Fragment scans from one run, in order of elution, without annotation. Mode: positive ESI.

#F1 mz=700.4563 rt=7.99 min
strong (>30%): 700.450
medium (5-30%): 117.095
weak (<5%): 175.137 186.129 391.196 664.446 103.044 671.955 115.078 233.177 389.256

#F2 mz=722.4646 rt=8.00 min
strong (>30%): 722.463
medium (5-30%): 175.137
weak (<5%): 186.129 377.176 313.199 117.095 693.453 551.295 157.124

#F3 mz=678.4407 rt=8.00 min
strong (>30%): 678.437
medium (5-30%): 175.136
weak (<5%): 108.090 117.094 649.427 131.074 244.174 163.104 233.183 389.250

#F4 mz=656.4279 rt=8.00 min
strong (>30%): 656.424
medium (5-30%): 117.094 175.136
weak (<5%): 131.076 233.178 620.413 596.402 627.424 620.923 87.050

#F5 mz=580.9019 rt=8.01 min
strong (>30%): 554.378 117.095 175.138 554.886

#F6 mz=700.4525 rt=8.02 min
strong (>30%): 700.450
medium (5-30%): 117.093
weak (<5%): 175.135 391.194 389.246 103.043 623.359 449.240 233.175 133.090 99.087 333.156 506.340 671.951 505.332 147.069 313.199 507.283 681.406 157.127 565.321 371.241 566.324

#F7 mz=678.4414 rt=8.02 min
strong (>30%): 678.438
weak (<5%): 117.096 175.136 521.301 99.085 405.210 233.177 191.094 637.382 87.049 463.257 157.110 347.167 103.041 649.930 313.201 638.384 186.130 650.429

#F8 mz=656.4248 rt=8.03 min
strong (>30%): 656.423
medium (5-30%): 117.094
weak (<5%): 175.133 627.913 535.307 233.176 596.397 205.111 651.396 627.421 131.074 477.267 389.255 654.389

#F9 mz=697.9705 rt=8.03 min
strong (>30%): 694.461 694.962 117.094 175.138 449.233 233.181 103.045
medium (5-30%): 671.946 389.250 681.394 186.127 623.368 671.443 157.123 624.360 115.079

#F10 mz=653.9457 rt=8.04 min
strong (>30%): 117.095 175.135 651.396 108.089 650.428 627.424 99.082 157.122 361.190 419.226
medium (5-30%): 81.034 103.041 477.263 233.176 131.071 627.921 593.350 87.050 620.415

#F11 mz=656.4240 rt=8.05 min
strong (>30%): 656.422
medium (5-30%): 117.095
weak (<5%): 103.044 651.397 175.135 419.224 233.176 361.184 627.423 593.350 255.156 477.266 157.104 535.304 87.050 303.136 447.290 505.340 81.035 115.081 331.206 620.906 389.244 137.107 99.086 475.254 177.118 313.207 429.281

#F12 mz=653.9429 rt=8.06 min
strong (>30%): 117.094 175.134 419.222 627.431 157.105 361.185 313.200 535.311 651.391 233.177 477.269 87.048
medium (5-30%): 389.254 81.035 627.925 593.355 331.207 255.163 147.068 103.044 652.414 157.126 650.436 186.127 447.293

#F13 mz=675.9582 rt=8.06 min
strong (>30%): 672.452 117.095 175.135 672.960 371.238 463.256 637.380
medium (5-30%): 108.091 103.043 521.295 405.217 233.174

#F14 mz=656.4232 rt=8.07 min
strong (>30%): 656.422
medium (5-30%): 117.094
weak (<5%): 103.042 651.391 419.225 593.348 627.419 535.310 157.126 147.067 477.267 175.138 233.176 361.182 331.211 447.298 653.393 205.109 99.083 313.198 627.916 487.327 118.098 389.248 81.036 536.315 209.103

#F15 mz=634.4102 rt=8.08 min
strong (>30%): 634.409
weak (<5%): 117.095 175.135 433.246 103.043 375.209 605.405 549.327 631.451 505.335 87.049 99.085 108.090 313.193 607.373 233.175 157.125 429.276 491.297 447.293 389.252 331.214

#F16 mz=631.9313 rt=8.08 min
strong (>30%): 117.094 175.136 605.407 103.044 433.243 233.175 491.281 549.320 628.410 607.371 375.200 161.086
medium (5-30%): 389.255 157.125 87.048 313.201 108.089 629.427 434.251 353.234 447.280 598.392 563.375 605.915

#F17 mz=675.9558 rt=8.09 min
strong (>30%): 672.445
medium (5-30%): 672.950 117.092 175.134 89.064 157.108 671.959 521.296 645.400 389.246 579.344

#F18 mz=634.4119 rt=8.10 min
strong (>30%): 634.409
weak (<5%): 313.204 549.320 157.127 605.408 389.251 117.094 491.277 433.238 606.399 175.137 631.403 605.905 186.125 505.335 631.463 577.062 607.363 375.194 103.041 492.284 87.049 447.296 99.086 632.454 487.321 157.106 161.087 589.367 632.409 576.706 81.073

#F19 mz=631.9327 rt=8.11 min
strong (>30%): 117.094 175.136 628.428 233.176 157.105 433.242
medium (5-30%): 491.288 317.159 389.250 375.199 605.907 549.325 161.086 628.931 186.130 291.226 184.892 331.181 313.203 630.404

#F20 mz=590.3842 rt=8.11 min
strong (>30%): 590.386
medium (5-30%): 554.367 554.875 555.369 117.095 131.073 175.133 555.876 93.073

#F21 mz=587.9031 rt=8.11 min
strong (>30%): 554.370 554.873
medium (5-30%): 131.073 447.288 175.135 555.394 343.207 117.094

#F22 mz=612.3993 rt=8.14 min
strong (>30%): 612.396
weak (<5%): 117.095 609.339 583.398 583.897 563.346 447.260 389.209 279.233 610.346 117.059 447.297 233.173 313.203 175.138 233.146 505.300 387.237 505.335 389.253 131.075 255.159 157.124

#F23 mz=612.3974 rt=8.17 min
strong (>30%): 612.396
medium (5-30%): 609.344
weak (<5%): 583.389 610.344 117.095 389.215 583.903 447.257 175.135 157.125 279.228 233.186 505.322 609.283 563.343 506.301 186.124 101.103 354.074 584.394 371.240

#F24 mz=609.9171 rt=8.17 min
strong (>30%): 326.220 583.387 117.058 325.213 606.410 608.378 117.092 389.219 175.133 607.319 326.192 313.201 99.085 607.419 279.233 606.911 447.282 505.310
medium (5-30%): 563.343 608.331 583.884 506.310

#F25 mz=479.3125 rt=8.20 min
strong (>30%): 479.314 165.093
medium (5-30%): 477.299 119.089 107.091 135.121

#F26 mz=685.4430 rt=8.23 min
strong (>30%): 685.444
medium (5-30%): 117.094
weak (<5%): 175.134 419.225 477.265 186.126 157.106 593.345 389.255 505.336 535.311 103.043 233.176 157.123 99.086 651.389 205.109 331.208 313.201 447.292 108.089 361.188 656.936 115.080 147.069 656.431 172.093 81.036 371.244 87.049 652.387 683.491 137.109 387.233 420.228 390.261

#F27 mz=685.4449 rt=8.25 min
strong (>30%): 685.443
medium (5-30%): 117.094
weak (<5%): 175.135 447.297 477.268 103.042 233.178 651.398 593.351 157.121 535.311 361.182 656.438 81.036 87.049 389.245 147.069 419.224 313.198 505.343 331.212 563.379 205.103 99.086 487.326 172.093 291.219 669.324 682.471 186.125 215.148 362.186 137.109 255.159

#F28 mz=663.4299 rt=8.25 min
strong (>30%): 663.430
weak (<5%): 117.095 175.136 447.297 433.242 375.199 313.201 491.284 607.366 634.431 233.176 103.043 505.326 157.105 389.250 115.080 549.326 157.127 331.213 317.158 661.452 99.083 608.383 186.127 634.935 621.419 215.151 219.124 659.944

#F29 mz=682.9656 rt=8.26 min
strong (>30%): 679.452 117.094 679.956 651.395 175.136 103.042 361.184 593.346
medium (5-30%): 233.177 313.203 147.069 680.451 389.254 87.048 99.085 157.107 186.129 656.945 681.458 419.227 535.302 477.257 594.359 255.161 447.295 131.074 115.078 679.763 505.324 354.077 420.230 650.439 133.089 678.843

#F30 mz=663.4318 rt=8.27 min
strong (>30%): 663.432
weak (<5%): 117.095 175.135 607.365 491.284 447.293 233.175 87.049 389.253 157.106 99.086 161.084 433.240 375.201 661.461 660.763 255.158 103.041 371.240 660.092 549.327 157.126 331.205 563.383 660.435 634.439 291.214 108.091 313.198 661.299 429.277 176.138 376.202 634.943 131.078

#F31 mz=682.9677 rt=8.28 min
strong (>30%): 679.464 679.958 175.136
medium (5-30%): 117.094 233.179 680.462 99.083 593.352 419.226 678.964 361.185 447.300 477.272 681.421 131.074 389.257 651.395 625.750 574.396 291.213 445.278 87.047 108.088

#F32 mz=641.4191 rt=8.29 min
strong (>30%): 641.419
weak (<5%): 612.415 117.094 582.248 175.136 612.917 389.216 447.255 389.250 621.380 447.290 505.299 117.059 393.086 563.338 371.241 583.247 313.198 186.126 99.084 157.126 505.335 448.263 603.403 87.048 186.106 526.188 394.090 581.380 157.106 233.177 622.381 613.423 429.284 291.221 331.170

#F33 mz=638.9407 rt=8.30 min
strong (>30%): 581.243 525.179 637.305 393.087
medium (5-30%): 337.025 175.136 117.096 582.246 612.919 233.176 612.412 505.301 563.344 635.421 115.079 636.065 447.259 389.246 157.124 526.191 636.400 389.216 469.111 331.209 99.084 621.387 108.090 394.092 581.716 338.027 157.106 133.092 147.121 564.352 635.737 371.243

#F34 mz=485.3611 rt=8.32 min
strong (>30%): 485.361
medium (5-30%): 483.380

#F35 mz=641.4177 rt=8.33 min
strong (>30%): 641.418
medium (5-30%): 117.094
weak (<5%): 612.413 175.136 612.915 157.127 447.298 233.174 505.298 131.071 447.256 389.212 133.091 586.389 87.050 390.226 115.079 563.343 429.288 621.389 622.391 389.243 331.207 99.085 582.248 108.088 535.341 603.402 157.105 582.212 177.114 586.060 461.265 637.927 291.228 331.175

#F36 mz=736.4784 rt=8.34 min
strong (>30%): 736.479
medium (5-30%): 117.094 175.136
weak (<5%): 447.295 389.250 157.108 505.333 233.177 463.252 331.208 99.085 186.127 563.378 695.420 579.343 115.078 637.379 380.248 103.043 496.332 313.198 87.049 679.455 438.288 448.304 467.314 521.291 215.146 371.239 405.213 621.415 347.169 291.219 409.268 131.073 108.089

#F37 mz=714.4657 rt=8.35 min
strong (>30%): 714.465
medium (5-30%): 117.094
weak (<5%): 175.136 709.436 447.291 535.310 477.271 389.246 651.392 593.352 186.127 419.226 331.207 233.178 103.043 361.184 87.048 157.108 313.199 99.085 115.079 652.393 505.340 710.440 478.266 685.463 177.116 594.355 205.112 255.157 172.093 711.443 81.035 429.289 131.072 285.128

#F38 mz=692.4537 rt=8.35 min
strong (>30%): 692.452
weak (<5%): 175.136 117.095 491.283 389.255 549.324 186.126 665.411 233.177 689.446 433.243 375.199 157.107 607.364 663.458 313.200 331.212 447.294 103.042 99.084 563.383 115.079 663.950 131.072 161.082 371.242 666.405 505.334 87.049 255.162 608.361 215.149 81.034 429.284

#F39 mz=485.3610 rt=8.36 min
strong (>30%): 485.360
medium (5-30%): 483.380 482.373 483.342
weak (<5%): 483.265

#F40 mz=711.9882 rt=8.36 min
strong (>30%): 708.480 117.095 709.445 175.135 709.126 708.787 708.980 651.395 186.127 593.353 103.044 710.445 115.079 157.105 535.312 233.175
medium (5-30%): 389.246 419.223 157.125 477.265 447.290 205.111 313.201 108.090 709.797 707.982 87.048 99.086 361.180 685.461 303.140 331.208 652.388 291.216 563.382 172.093

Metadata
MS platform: impact
Preparation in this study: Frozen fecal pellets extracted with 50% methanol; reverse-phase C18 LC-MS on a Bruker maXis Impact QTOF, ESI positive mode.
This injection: run type: pooled QC; method: LC-MS C18 positive ESI, maXis Impact
MassIVE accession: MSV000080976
